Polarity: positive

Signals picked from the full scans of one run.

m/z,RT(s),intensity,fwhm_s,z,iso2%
102.015,491,8.1e0,4,-,-
126.959,492,1.0e1,5,-,-
147.977,492,7.1e0,3,-,-
111.984,493,2.9e1,6,-,-
100.015,493,8.0e0,8,-,-
111.989,493,2.2e1,6,-,-
159.964,493,1.6e1,7,-,-
139.991,494,2.2e1,5,-,-
241.894,494,2.3e1,6,-,-
114.970,495,1.6e1,5,-,-
171.991,496,1.4e1,5,-,-
112.517,496,1.0e1,6,-,-
156.974,497,1.5e1,8,-,-
113.015,497,1.0e1,8,-,-
117.972,497,7.9e0,7,-,-
143.957,498,1.8e1,4,-,-
130.010,498,1.0e1,7,-,-
145.932,499,1.5e1,12,-,-
147.965,500,9.1e0,5,-,-
158.006,501,1.6e1,5,-,-
102.023,501,1.0e1,4,-,-
111.520,501,2.1e1,15,-,-
115.969,502,2.1e1,10,-,-
113.015,504,1.1e1,4,-,-
169.981,504,1.9e1,8,-,-
143.962,504,1.4e1,6,-,-
140.996,504,9.1e0,5,-,-
112.960,505,1.8e1,3,-,-
111.988,505,3.2e1,3,-,-
115.965,506,2.0e1,6,-,-
139.990,506,2.6e1,4,-,-
241.889,506,1.6e1,8,-,-
142.971,506,7.1e0,4,-,-
102.016,506,6.9e0,7,-,-
184.993,507,1.0e1,4,-,-
137.992,508,8.1e0,7,-,-
186.961,508,5.2e1,12,1,-
146.979,508,7.9e0,5,-,-
171.996,509,1.4e1,9,-,-
156.977,509,1.7e1,4,-,-
102.092,509,9.8e0,5,-,-
113.021,509,9.4e0,4,-,-
158.009,510,1.3e1,5,-,-
159.969,510,1.6e1,6,-,-
145.933,510,1.3e1,7,-,-
144.982,511,7.5e0,3,-,-
183.987,511,7.1e0,5,-,-
154.998,512,2.3e1,4,-,-
110.019,512,3.6e1,40,-,-
158.006,513,2.0e1,18,-,-
143.962,513,1.5e1,4,-,-
114.974,513,1.4e1,16,-,-
187.971,514,9.1e0,4,-,-
139.027,514,9.1e0,3,-,-
117.959,514,1.2e1,4,-,-
182.977,515,2.2e1,4,-,-
100.012,515,9.8e0,8,-,-
113.016,516,1.1e1,8,-,-
201.010,517,1.5e1,5,-,-
102.095,517,1.4e1,7,-,-
258.895,518,1.3e1,5,-,-
313.902,518,7.1e0,5,-,-
127.970,519,7.1e0,4,-,-
221.051,520,7.1e0,4,-,-
159.972,521,1.8e1,13,-,-
158.011,521,1.3e1,5,-,-
130.008,521,8.1e0,4,-,-
117.935,521,1.0e1,5,-,-
258.889,522,1.2e1,4,-,-
112.517,522,1.1e1,4,-,-
102.091,522,1.1e1,10,-,-
113.014,524,1.0e1,4,-,-
114.975,524,1.9e1,4,-,-
145.931,524,1.3e1,2,-,-
117.963,524,9.2e0,5,-,-
147.969,524,9.1e0,5,-,-
139.990,525,2.8e1,17,-,-
184.992,526,1.4e1,5,-,-
111.980,526,2.5e1,4,-,-
145.937,526,1.8e1,3,-,-
142.966,526,9.2e0,3,-,-
159.964,527,1.6e1,8,-,-
112.517,527,1.4e1,3,-,-
111.518,527,1.0e1,5,-,-
140.960,528,7.2e0,5,-,-
102.015,528,7.1e0,4,-,-
111.986,528,2.1e1,4,-,-
153.988,528,8.1e0,3,-,-
117.959,529,1.0e1,4,-,-
143.960,529,1.5e1,4,-,-
176.967,530,7.6e0,5,-,-
144.981,530,7.1e0,5,-,-
131.975,530,8.1e0,6,-,-
130.971,532,5.5e1,8,-,-
115.968,532,2.6e1,5,-,-
156.965,532,8.1e0,7,-,-
125.975,532,7.1e0,4,-,-
117.937,533,9.1e0,3,-,-
171.995,534,1.3e1,4,-,-
102.093,534,1.2e1,7,-,-
117.964,534,8.1e0,4,-,-
111.522,535,1.9e1,27,-,-
117.958,535,1.8e1,4,-,-
391.286,535,7.1e0,5,-,-
186.959,536,5.4e1,14,-,-
139.987,538,2.0e1,4,-,-
115.966,538,3.0e1,6,-,-
165.983,538,1.1e1,4,-,-
159.970,539,1.9e1,6,-,-
154.991,541,2.7e1,5,-,-
241.891,542,2.1e1,15,-,-
281.104,542,1.6e1,5,-,-
113.017,542,1.1e1,9,-,-
111.518,542,1.4e1,5,-,-
369.170,542,1.2e1,5,-,-
409.170,543,5.4e1,9,1,-
121.067,543,4.1e1,10,-,-
267.123,543,3.3e1,7,-,-
486.099,544,2.1e1,4,-,-
169.983,544,1.6e1,9,-,-
139.991,545,2.9e1,6,-,-
466.230,545,1.9e1,7,-,-
115.965,545,1.8e1,3,-,-
142.964,545,9.2e0,5,-,-
474.252,546,3.9e1,8,-,-
186.960,546,5.2e1,16,-,-
112.956,547,1.7e1,6,-,-
102.093,547,1.5e1,11,-,-
117.965,547,9.1e0,7,-,-
126.957,547,9.1e0,6,-,-
100.009,547,8.1e0,9,-,-
159.968,548,1.4e1,10,-,-
115.967,549,2.3e1,8,-,-
425.138,549,1.6e1,6,-,-
433.248,550,4.1e1,6,-,-
139.986,550,2.5e1,11,-,-
158.004,550,1.8e1,6,-,-
111.982,551,2.2e1,7,-,-
486.105,551,1.6e1,4,-,-
474.250,551,3.1e1,4,1,-
489.106,551,7.7e0,5,-,-
101.068,551,7.5e0,6,-,-
171.994,552,1.4e1,9,-,-
110.523,552,7.1e0,4,-,-
112.516,552,1.7e1,3,-,-
410.168,552,1.4e1,4,-,-
369.172,553,1.5e1,3,-,-
267.124,553,1.5e1,6,-,-
130.009,553,9.4e0,7,-,-
154.996,553,2.4e1,4,-,-
158.000,555,1.5e1,4,-,-
303.895,555,1.0e1,5,-,-
117.961,557,1.1e1,5,-,-
143.962,557,1.8e1,3,-,-
114.973,558,1.7e1,8,-,-
110.516,558,7.1e0,6,-,-
101.504,558,7.1e0,9,-,-
171.992,559,1.2e1,7,-,-
138.983,560,1.1e1,5,-,-
158.004,562,2.3e1,10,-,-
111.984,562,2.1e1,4,-,-
165.984,562,8.1e0,13,-,-
112.960,563,1.9e1,10,-,-
143.958,565,2.0e1,6,-,-
114.974,565,1.4e1,4,-,-
186.963,566,5.7e1,3,-,-
139.991,566,2.9e1,11,-,-
115.965,566,2.2e1,9,-,-
111.521,566,1.8e1,25,-,-
111.987,566,2.4e1,3,-,-
144.975,567,7.1e0,4,-,-
115.962,568,2.0e1,3,-,-
112.519,568,1.3e1,16,-,-
241.886,569,2.6e1,15,-,-
169.982,569,1.7e1,5,-,-
153.987,569,1.5e1,6,-,-
117.962,569,1.2e1,2,-,-
139.990,570,3.0e1,2,-,-
182.987,570,2.0e1,3,-,-
114.970,570,1.1e1,5,-,-
171.992,571,1.5e1,4,-,-
112.951,571,8.5e0,3,-,-
139.020,571,7.1e0,4,-,-
126.958,572,7.1e0,3,-,-
100.507,573,2.1e1,5,-,-
182.961,573,1.0e1,4,-,-
159.967,573,1.3e1,15,-,-
154.995,574,2.7e1,14,-,-
158.007,574,1.4e1,4,-,-
139.989,575,2.6e1,7,-,-
111.987,575,2.2e1,6,-,-
117.963,575,1.5e1,4,-,-
102.094,575,1.0e1,4,-,-
101.070,575,9.1e0,3,-,-
111.524,575,2.1e1,7,-,-
112.522,576,1.3e1,5,-,-
171.994,576,1.2e1,9,-,-
153.981,576,1.0e1,4,-,-
128.954,576,5.6e1,11,-,-
137.985,576,7.6e0,3,-,-
110.522,576,7.4e0,4,-,-
186.959,577,5.4e1,12,-,-
169.975,577,1.7e1,4,-,-
145.931,577,1.2e1,5,-,-
130.972,578,6.1e1,4,-,-
114.973,578,9.1e0,4,-,-
115.962,578,1.8e1,4,-,-
130.012,578,1.0e1,5,-,-
182.975,579,1.7e1,5,-,-
142.988,579,8.9e0,5,-,-
153.984,580,1.4e1,5,-,-
140.997,581,1.4e1,3,-,-
169.978,581,1.9e1,4,-,-
100.014,581,8.0e0,5,-,-
139.022,582,9.0e0,4,-,-
167.986,582,7.1e0,4,-,-
111.981,582,2.1e1,3,-,-
186.962,583,4.5e1,6,-,-
113.016,585,1.6e1,16,-,-
171.999,585,1.1e1,4,-,-
114.972,587,1.2e1,3,-,-
186.959,587,4.5e1,5,-,-
169.976,588,1.2e1,4,-,-
128.956,589,5.1e1,13,-,-
141.000,589,1.2e1,4,-,-
183.081,589,1.9e1,6,-,-
102.091,589,1.0e1,3,-,-
137.991,589,8.1e0,3,-,-
112.517,590,1.4e1,8,-,-
114.966,590,1.0e1,7,-,-
258.891,591,1.1e1,5,-,-
115.965,591,2.4e1,18,-,-
112.957,591,1.1e1,6,-,-
241.885,592,2.1e1,3,-,-
159.970,592,1.4e1,6,-,-
100.011,593,1.2e1,5,-,-
186.960,594,4.8e1,5,-,-
139.992,594,3.4e1,4,-,-
154.999,594,1.8e1,4,-,-
130.969,595,4.8e1,45,-,-
139.986,595,3.0e1,4,-,-
101.071,595,7.1e0,7,-,-
112.520,596,1.3e1,4,-,-
143.961,597,2.5e1,4,-,-
171.994,598,1.2e1,4,-,-
117.958,598,1.2e1,6,-,-
153.987,598,1.0e1,6,-,-
258.890,599,1.1e1,5,-,-
303.881,600,1.1e1,4,-,-
186.962,600,5.5e1,6,-,-
137.993,600,9.1e0,5,-,-
415.216,601,2.8e1,5,-,-
111.986,601,2.2e1,8,-,-
460.271,601,2.0e1,8,-,-
159.967,602,1.2e1,6,-,-
139.994,603,3.0e1,7,-,-
140.996,603,1.6e1,12,-,-
165.984,603,7.1e0,3,-,-
112.517,603,1.4e1,7,-,-
143.961,604,2.7e1,8,-,-
140.999,604,1.4e1,5,-,-
117.961,605,1.3e1,4,-,-
346.289,605,8.1e0,3,-,-
128.955,606,4.3e1,7,-,-
171.994,606,9.1e0,3,-,-
101.070,606,7.1e0,3,-,-
242.881,606,7.1e0,7,-,-
241.890,608,2.0e1,12,-,-
113.015,609,1.0e1,5,-,-
101.509,609,7.1e0,8,-,-
186.958,609,4.2e1,8,-,-
111.982,609,2.1e1,7,-,-
182.984,609,1.5e1,4,-,-
171.990,609,9.1e0,5,-,-
153.982,610,9.1e0,3,-,-
110.520,611,8.1e0,3,-,-
143.961,611,2.5e1,5,-,-
102.094,611,1.5e1,11,-,-
145.960,611,1.2e1,4,-,-
186.962,612,4.9e1,3,-,-
111.521,612,2.2e1,31,-,-
303.891,612,8.1e0,4,-,-
110.019,613,3.8e1,93,-,-
346.295,613,1.8e1,3,-,-
182.958,613,8.4e0,3,-,-
139.988,613,3.4e1,17,-,-
159.970,613,1.4e1,16,-,-
111.519,614,1.7e1,5,-,-
569.249,614,1.0e1,5,-,-
360.318,614,2.1e1,6,-,-
368.155,614,1.9e1,5,-,-
186.963,615,4.6e1,10,-,-
694.411,615,4.5e1,6,-,-
699.369,615,3.3e1,3,-,-
659.371,615,3.2e1,3,-,-
110.017,615,3.0e1,5,-,-
498.319,615,1.5e1,4,-,-
498.328,615,1.5e1,5,-,-
660.366,615,1.4e1,3,-,-
354.282,616,1.8e1,3,-,-
128.955,616,4.9e1,15,-,-
700.359,616,1.3e1,7,-,-
158.015,616,1.3e1,4,-,-
102.100,616,8.1e0,6,-,-
243.887,616,8.1e0,8,-,-
367.151,617,2.6e1,9,-,-
182.983,617,2.0e1,6,-,-
113.017,617,1.9e1,22,-,-
191.186,617,1.0e1,5,-,-
171.987,617,8.1e0,5,-,-
130.013,617,7.1e0,5,-,-
112.961,617,2.1e1,4,-,-
114.972,617,7.2e0,4,-,-
137.970,618,7.1e0,4,-,-
659.363,619,2.6e1,9,-,-
142.968,619,8.6e0,6,-,-
366.652,619,7.1e0,3,-,-
731.299,619,2.2e1,4,-,-
154.994,620,2.8e1,4,-,-
367.659,620,1.3e1,5,-,-
660.377,620,1.4e1,6,-,-
165.993,620,1.0e1,3,-,-
335.263,621,1.9e1,4,-,-
139.023,621,9.0e0,4,-,-
694.408,622,3.2e1,4,-,-
112.519,622,1.7e1,14,-,-
381.259,622,7.1e0,3,-,-
112.961,623,2.1e1,15,-,-
110.516,623,1.0e1,6,-,-
140.993,624,1.9e1,9,-,-
101.071,624,1.3e1,6,-,-
158.003,624,1.3e1,9,-,-
171.995,624,1.1e1,11,-,-
110.021,625,3.4e1,4,-,-
111.521,625,2.7e1,11,-,-
477.277,625,1.7e1,8,-,-
169.981,625,1.2e1,5,-,-
367.652,625,9.1e0,5,-,-
694.418,625,2.5e1,5,-,-
492.283,626,1.3e1,5,-,-
102.094,626,8.8e0,5,-,-
117.959,627,2.0e1,7,-,-
241.890,628,2.9e1,6,-,-
183.000,628,1.4e1,5,-,-
143.960,629,2.1e1,10,-,-
110.521,629,8.1e0,7,-,-
158.007,631,1.5e1,7,-,-
114.974,631,9.6e0,5,-,-
186.961,631,3.6e1,7,-,-
100.511,631,3.1e1,7,-,-
182.976,631,2.7e1,4,-,-
140.959,631,7.1e0,3,-,-
241.887,632,2.1e1,4,-,-
699.357,632,3.4e1,7,-,-
111.518,632,2.2e1,4,-,-
367.150,633,2.0e1,6,-,-
102.092,633,1.0e1,2,-,-
111.984,633,1.6e1,7,-,-
128.954,634,3.9e1,19,-,-
694.399,634,3.2e1,4,-,-
595.307,634,1.1e1,4,-,-
101.011,634,7.1e0,6,-,-
112.519,634,1.6e1,12,-,-
165.995,634,8.7e0,5,-,-
497.325,635,8.9e0,5,-,-
700.357,636,1.0e1,5,-,-
139.987,636,3.6e1,10,-,-
521.263,636,8.1e0,3,-,-
149.958,636,7.3e0,6,-,-
520.292,637,3.2e1,5,-,-
143.962,637,2.1e1,7,-,-
129.955,638,1.1e1,3,-,-
158.005,638,1.5e1,18,-,-
111.522,639,2.7e1,4,-,-
159.969,639,1.2e1,4,-,-
138.977,639,1.1e1,3,-,-
519.336,640,5.9e1,14,-,-
100.509,640,3.8e1,82,-,-
335.263,640,1.9e1,5,-,-
112.959,640,1.7e1,8,-,-
142.993,640,1.2e1,2,-,-
213.892,640,8.1e0,4,-,-
100.012,641,1.0e1,23,-,-
186.961,641,4.3e1,8,-,-
112.518,641,1.3e1,10,-,-
204.976,641,7.1e0,6,-,-
111.980,642,1.4e1,9,-,-
694.395,642,2.3e1,5,-,-
124.958,642,7.1e0,7,-,-
110.018,643,3.9e1,4,-,-
140.997,643,1.4e1,10,-,-
477.281,643,1.4e1,3,-,-
171.993,643,9.3e0,7,-,-
476.289,643,3.6e1,5,-,-
156.988,643,9.3e0,5,-,-
142.989,644,1.3e1,6,-,-
243.885,644,8.1e0,6,-,-
186.964,645,5.2e1,6,-,-
140.953,645,7.6e0,4,-,-
130.008,645,7.2e0,6,-,-
